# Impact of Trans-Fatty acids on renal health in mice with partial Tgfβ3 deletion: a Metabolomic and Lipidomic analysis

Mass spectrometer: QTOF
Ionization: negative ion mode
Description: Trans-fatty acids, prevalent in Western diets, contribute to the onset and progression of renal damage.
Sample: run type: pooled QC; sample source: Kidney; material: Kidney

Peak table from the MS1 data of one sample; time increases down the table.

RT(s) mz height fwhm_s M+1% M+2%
1951 458.862 1.5e3 87 - -
1951 344.857 1.1e3 10 - -
1953 530.866 1.6e3 110 - -
1953 56.964 1.2e3 18 - -
1954 474.835 2.5e3 32 37 -
1954 106.927 1.8e3 34 - -
1954 626.970 1.1e3 84 - -
1954 328.874 1.0e3 23 - -
1955 324.884 3.2e3 48 - -
1955 188.933 2.6e3 103 - -
1956 272.866 1.6e3 25 - -
1956 676.793 1.5e3 61 - -
1956 334.867 1.2e3 19 - -
1956 141.890 1.1e3 56 - -
1956 672.779 1.0e3 31 - -
1956 56.944 1.0e3 28 - -
1957 404.847 1.8e3 11 - -
1957 744.779 1.2e3 49 - -
1957 620.768 1.0e3 23 - -
1958 472.834 3.3e3 23 30 -
1958 540.820 2.0e3 43 - -
1958 325.905 1.8e3 81 - -
1958 608.805 1.5e3 133 - -
1958 481.856 1.4e3 11 - -
1958 560.978 1.4e3 33 - -
1958 410.987 1.2e3 13 - -
1958 460.984 1.1e3 43 - -
1958 618.770 1.0e3 9 - -
1959 147.941 2.9e3 87 - -
1959 188.939 2.2e3 27 - -
1959 510.981 1.5e3 23 - -
1959 512.872 1.5e3 19 - -
1959 676.966 1.3e3 85 - -
1959 471.837 1.2e3 32 - -
1959 303.913 1.2e3 46 - -
1959 174.998 1.1e3 45 - -
1960 349.903 2.6e3 16 - -
1960 270.982 1.0e3 11 - -
1961 390.005 3.5e3 8 - -
1961 203.973 1.8e3 19 - -
1961 137.024 1.5e3 6 - -
1961 149.024 1.4e3 5 - -
1961 178.911 1.2e3 42 - -
1961 173.962 1.1e3 26 - -
1961 524.976 1.1e3 46 - -
1961 424.984 1.1e3 35 - -
1961 660.818 1.0e3 59 - -
1962 335.862 2.9e3 17 - -
1962 227.071 2.3e3 7 - -
1962 135.045 2.1e3 7 - -
1962 380.922 1.4e3 15 - -
1962 393.115 1.4e3 7 - -
1962 241.051 1.2e3 6 - -
1962 610.975 1.2e3 59 - -
1962 374.987 1.2e3 30 - -
1962 574.972 1.2e3 67 - -
1962 423.124 1.1e3 7 - -
1962 605.158 1.1e3 8 - -
1962 412.983 1.0e3 9 - -
1962 576.974 9.8e2 43 - -
1963 456.861 2.6e3 17 - -
1963 306.909 2.5e3 33 - -
1963 388.874 2.5e3 20 - -
1963 126.936 1.8e3 29 - -
1963 253.919 1.7e3 12 - -
1963 175.910 1.6e3 23 - -
1963 466.824 1.4e3 15 - -
1963 165.938 1.3e3 11 - -
1963 483.856 1.2e3 22 - -
1963 128.933 1.2e3 86 - -
1963 602.793 1.2e3 22 - -
1963 272.961 1.2e3 17 - -
1963 974.935 1.1e3 95 - -
1963 892.943 1.0e3 32 - -
1963 543.146 1.0e3 6 - -
1963 536.809 1.0e3 13 - -
1963 395.897 9.9e2 51 - -
1964 333.077 2.8e3 8 - -
1964 372.900 2.3e3 7 - -
1964 403.985 2.1e3 7 - -
1964 290.932 2.0e3 9 - -
1964 163.926 1.9e3 15 - -
1964 434.872 1.9e3 5 - -
1964 276.895 1.8e3 13 - -
1964 450.846 1.7e3 6 - -
1964 294.885 1.6e3 10 - -
1964 86.976 1.6e3 21 - -
1964 254.986 1.5e3 41 - -
1964 157.931 1.5e3 43 - -
1964 308.906 1.4e3 45 - -
1964 508.874 1.4e3 26 - -
1964 232.892 1.4e3 38 - -
1964 654.804 1.3e3 11 - -
1964 212.048 1.2e3 6 - -
1964 592.835 1.2e3 66 - -
1964 540.052 1.2e3 6 - -
1964 670.778 1.2e3 25 - -
1964 310.861 1.2e3 10 - -
1964 318.894 1.2e3 8 - -
1964 452.849 1.1e3 10 - -
1964 586.818 1.1e3 12 - -
1964 275.902 1.1e3 40 - -
1964 113.941 1.1e3 26 - -
1964 576.861 1.1e3 22 - -
1964 418.035 1.1e3 5 - -
1965 310.931 3.3e3 30 - -
1965 136.863 3.1e3 13 - -
1965 164.929 2.6e3 14 - -
1965 440.887 1.7e3 14 - -
1965 379.978 1.6e3 6 - -
1965 154.991 1.5e3 9 - -
1965 437.815 1.4e3 13 - -
1965 468.829 1.3e3 15 - -
1965 482.814 1.2e3 9 - -
1965 514.885 1.1e3 42 - -
1966 173.871 2.6e3 15 - -
1966 162.982 2.4e3 12 - -
1966 524.042 2.3e3 7 - -
1966 348.096 1.9e3 7 - -
1966 128.997 1.7e3 12 - -
1966 219.952 1.7e3 94 - -
1966 514.013 1.7e3 5 - -
1966 375.844 1.5e3 12 - -
1966 143.943 1.4e3 7 - -
1966 178.953 1.4e3 18 - -
1966 888.938 1.4e3 15 - -
1966 738.949 1.4e3 11 - -
1966 938.936 1.2e3 13 - -
1967 485.139 3.6e3 5 33 -
1967 466.036 3.6e3 8 - -
1967 456.007 3.3e3 5 - -
1967 206.973 3.2e3 12 - -
1967 469.987 1.9e3 5 - -
1967 165.979 1.8e3 8 - -
1967 662.088 1.5e3 7 - -
1967 1115.988 1.3e3 44 - -
1967 480.015 1.3e3 7 - -
1967 258.982 1.2e3 16 - -
1967 118.944 1.2e3 14 - -
1967 354.980 1.1e3 39 - -
1967 297.153 1.1e3 15 - -
1967 638.956 1.1e3 6 - -
1967 628.965 1.0e3 28 - -
1967 690.962 1.0e3 15 - -
1968 142.993 3.6e3 36 - -
1968 217.861 3.6e3 17 - -
1968 180.904 3.3e3 6 - -
1968 128.878 3.1e3 11 - -
1968 262.858 2.9e3 10 - -
1968 174.878 2.4e3 13 - -
1968 191.949 2.3e3 7 - -
1968 458.003 2.0e3 10 - -
1968 172.868 1.7e3 12 - -
1968 131.996 1.7e3 27 - -
1968 130.889 1.4e3 21 - -
1968 104.996 1.3e3 67 - -
1968 264.965 1.2e3 10 - -
1968 428.977 1.2e3 42 - -
1968 233.931 1.1e3 13 - -
1968 248.888 1.0e3 9 - -
1969 218.868 2.8e3 14 - -
1969 244.985 2.5e3 18 - -
1969 309.963 2.5e3 10 - -
1969 373.954 2.4e3 7 - -
1969 129.881 2.2e3 12 - -
1969 208.984 2.1e3 33 - -
1969 1065.992 1.9e3 15 - -
1969 152.897 1.8e3 20 - -
1969 95.953 1.6e3 10 - -
1969 788.946 1.6e3 12 - -
1969 688.953 1.6e3 8 - -
1969 838.942 1.6e3 12 - -
1969 338.985 1.5e3 12 - -
1969 662.962 1.4e3 56 - -
1969 790.958 1.3e3 13 - -
1969 532.017 1.3e3 6 - -
1969 512.973 1.3e3 78 - -
1969 294.988 1.3e3 10 - -
1969 740.960 1.2e3 16 - -
1969 222.983 1.2e3 8 - -
1969 344.979 1.2e3 45 - -
1969 416.847 1.2e3 9 - -
1969 119.931 1.2e3 14 - -
1969 447.974 1.1e3 5 - -
1969 157.999 1.0e3 26 - -
1969 147.963 1.0e3 9 - -
1970 420.841 3.3e3 13 30 -
1970 160.842 2.4e3 10 - -
1970 406.859 2.0e3 13 - -
1970 162.839 2.0e3 12 - -
1970 178.994 1.7e3 21 - -
1970 181.992 1.6e3 36 - -
1970 170.871 1.5e3 26 - -
1970 378.980 1.4e3 43 - -
1970 375.950 1.3e3 5 - -
1970 328.956 1.3e3 5 - -
1970 213.917 1.2e3 15 - -
1970 890.950 1.1e3 15 - -
1970 940.947 1.1e3 13 - -
1970 393.171 1.1e3 10 - -
1970 972.935 1.0e3 50 - -
1971 137.900 1.5e3 11 - -
1971 562.969 1.4e3 61 - -
1971 129.976 1.4e3 14 - -
1971 840.954 1.2e3 15 - -
1971 488.828 1.2e3 11 - -
1971 640.967 1.0e3 8 - -
1971 812.950 1.0e3 92 - -
1971 912.941 1.0e3 38 - -
1971 120.991 1.0e3 30 - -
1971 293.987 1.0e3 7 - -
1971 478.974 1.0e3 40 - -
1971 862.945 9.8e2 43 - -
1972 223.028 3.7e3 12 - -
1972 443.831 1.4e3 14 - -
1972 622.958 1.3e3 29 - -
1972 229.917 1.2e3 36 - -
1973 316.948 3.0e3 33 - -
1973 384.935 2.3e3 26 - -
1973 239.066 1.8e3 39 - -
1973 452.921 1.5e3 35 - -
1973 598.853 1.4e3 40 - -
1973 520.909 1.4e3 38 - -
1973 588.896 1.2e3 30 - -
1973 674.959 1.1e3 76 - -
1973 116.929 1.1e3 6 - -
1973 854.967 1.0e3 40 - -
1974 462.977 1.1e3 60 - -
1974 924.940 1.1e3 25 - -
1974 439.887 1.1e3 34 - -
1974 678.959 1.1e3 17 - -
1974 904.963 1.0e3 45 - -
1975 532.865 1.2e3 31 - -
1975 754.973 1.1e3 32 - -
1975 926.948 1.0e3 34 - -
1975 876.952 1.0e3 35 - -
1975 220.983 1.0e3 9 - -
1976 398.887 2.2e3 35 - -
1976 578.967 1.1e3 31 - -
1978 136.895 1.6e3 37 - -
1978 762.954 1.3e3 118 - -
1978 666.837 1.2e3 37 - -
1978 608.804 1.1e3 38 - -
1978 660.972 1.0e3 25 - -
1979 464.878 1.6e3 33 - -
1979 612.965 1.5e3 61 - -
1979 712.959 1.3e3 78 - -
1979 296.913 1.0e3 33 - -
1980 148.939 1.5e3 29 - -
1980 804.970 1.0e3 41 - -
1980 842.947 1.0e3 87 - -
1981 188.947 1.6e3 7 - -
1981 262.912 1.4e3 47 - -
1981 408.844 1.3e3 37 - -
1981 339.861 1.1e3 6 - -
1982 676.791 1.2e3 40 - -
1983 678.794 1.5e3 37 - -
1983 406.852 1.5e3 30 - -
1983 668.836 1.2e3 25 - -
1983 758.738 1.1e3 27 - -
1984 130.940 3.1e3 94 - -
1984 260.916 2.6e3 32 - -
1984 680.793 1.5e3 35 - -
1984 206.874 1.2e3 27 - -
1984 410.840 1.0e3 29 - -
1985 88.945 1.5e3 37 - -
1986 478.828 1.6e3 38 - -
1986 748.779 1.2e3 35 - -
1986 120.897 1.1e3 25 - -
1986 480.824 9.9e2 33 - -
1987 624.762 9.8e2 31 - -
1988 476.832 2.4e3 38 - -
1988 776.960 1.4e3 83 - -
1988 216.910 1.1e3 17 - -
1989 546.817 1.2e3 33 - -
1990 544.820 1.8e3 33 - -
1990 610.807 1.5e3 40 - -
1990 612.807 1.4e3 35 - -
1991 342.855 3.5e3 35 - -
1991 1036.993 1.6e3 177 - -
1991 473.838 1.2e3 36 - -
1991 795.721 1.2e3 38 - -
1991 746.781 1.1e3 33 - -
1991 178.956 1.1e3 32 - -
1991 475.838 1.0e3 34 - -
1992 106.927 1.8e3 41 - -
1992 138.891 1.3e3 38 - -
1992 826.956 1.2e3 91 - -
1992 600.851 1.1e3 33 - -
1992 892.944 1.1e3 36 - -
1993 148.918 3.4e3 34 - -
1993 662.821 1.1e3 32 - -
1994 344.855 1.8e3 22 - -
1994 542.905 1.2e3 31 - -
1994 594.838 1.2e3 27 - -
1994 128.997 1.0e3 14 - -
1995 139.891 2.2e3 120 - -
1995 742.891 1.2e3 30 - -
1995 892.882 1.0e3 20 - -
1996 214.912 1.8e3 32 - -
1996 446.905 1.4e3 182 - -
1996 132.934 1.3e3 33 - -
1996 592.902 1.3e3 27 - -
1996 642.898 1.3e3 29 - -
1998 164.895 3.7e3 99 - -
1998 203.973 2.5e3 33 - -
1998 692.894 1.3e3 30 - -
1998 792.886 1.2e3 30 - -
1998 500.976 1.1e3 54 - -
1999 376.927 1.4e3 78 - -
1999 141.890 1.4e3 34 - -
2000 158.893 3.6e3 44 - -
2000 390.874 1.6e3 35 - -
2000 726.963 1.3e3 67 - -
2002 173.963 1.6e3 30 - -
2002 692.957 1.6e3 86 - -
2002 147.893 1.3e3 82 - -
2002 792.952 1.2e3 91 - -
2003 203.941 2.3e3 84 - -
2004 206.942 2.6e3 27 - -
2004 217.952 2.5e3 32 - -
2004 344.860 1.2e3 9 - -
2004 660.817 1.0e3 30 - -
2004 128.932 9.9e2 16 - -
2004 528.852 9.9e2 28 - -
2005 198.941 3.6e3 38 - -
2005 174.908 2.0e3 35 - -
2005 351.904 1.9e3 38 - -
2005 175.910 1.6e3 26 - -
2005 622.765 1.1e3 36 - -
2006 142.896 3.1e3 38 - -
2006 349.904 2.8e3 13 - -
2006 188.940 2.5e3 26 - -
2006 173.909 2.2e3 33 - -
2006 526.851 1.9e3 26 - -
2006 170.913 1.8e3 39 - -
2006 404.845 1.4e3 10 - -
2006 620.764 1.3e3 24 - -
2006 1061.637 1.1e3 21 - -
2006 514.876 9.9e2 5 - -
2007 177.957 3.5e3 680 - -
2007 145.896 3.0e3 41 - -
2007 176.909 2.6e3 41 - -
2007 481.856 2.4e3 8 - -
2007 512.873 2.2e3 7 - -
2007 191.932 2.2e3 35 - -
2007 326.878 2.0e3 39 - -
2007 178.911 1.5e3 23 - -
2007 524.851 1.5e3 13 - -
2007 539.896 1.4e3 89 - -
2007 1075.615 1.2e3 20 - -
2007 471.836 1.2e3 38 - -
2007 353.900 1.2e3 32 - -
2007 172.909 1.2e3 36 - -
2007 672.780 1.2e3 7 - -
2007 363.882 1.1e3 17 - -
2008 148.901 3.3e3 42 - -
2008 303.913 2.0e3 9 - -
2008 380.922 1.8e3 11 - -
2008 483.856 1.8e3 14 - -
2008 440.887 1.7e3 10 - -
2008 536.808 1.5e3 12 - -
2008 479.861 1.1e3 5 - -
2008 484.796 1.0e3 7 - -
2008 660.808 9.8e2 5 - -
2009 231.931 3.4e3 29 - -
2009 187.942 3.1e3 38 - -
2009 388.874 2.7e3 11 - -
2009 96.939 2.1e3 30 - -
2009 211.919 2.1e3 14 - -
2009 144.958 2.1e3 718 - -
2009 602.789 2.1e3 6 - -
2009 308.907 2.0e3 8 - -
2009 534.806 1.9e3 8 - -
2009 334.866 1.9e3 10 - -
2009 465.823 1.9e3 7 - -
2009 800.955 1.8e3 69 - -
2009 157.931 1.7e3 32 - -
2009 497.843 1.5e3 9 - -
2009 586.816 1.5e3 10 - -
2009 454.845 1.4e3 7 - -
2009 604.790 1.3e3 11 - -
2009 666.765 1.3e3 5 - -
2009 732.746 1.2e3 7 - -
2009 449.848 1.1e3 4 - -
2010 450.845 3.8e3 7 - -
2010 434.871 3.4e3 7 - -
2010 276.896 2.8e3 9 - -
2010 318.892 2.4e3 8 - -
2010 452.845 2.1e3 7 - -
2010 163.978 2.1e3 231 - -
2010 178.951 2.1e3 6 - -
2010 70.999 2.0e3 10 - -
2010 470.818 1.9e3 6 - -
2010 511.828 1.8e3 22 - -
2010 418.895 1.7e3 4 - -
2010 435.817 1.6e3 8 - -
2010 372.900 1.6e3 10 - -
2010 596.781 1.5e3 6 - -
2010 598.779 1.5e3 9 - -
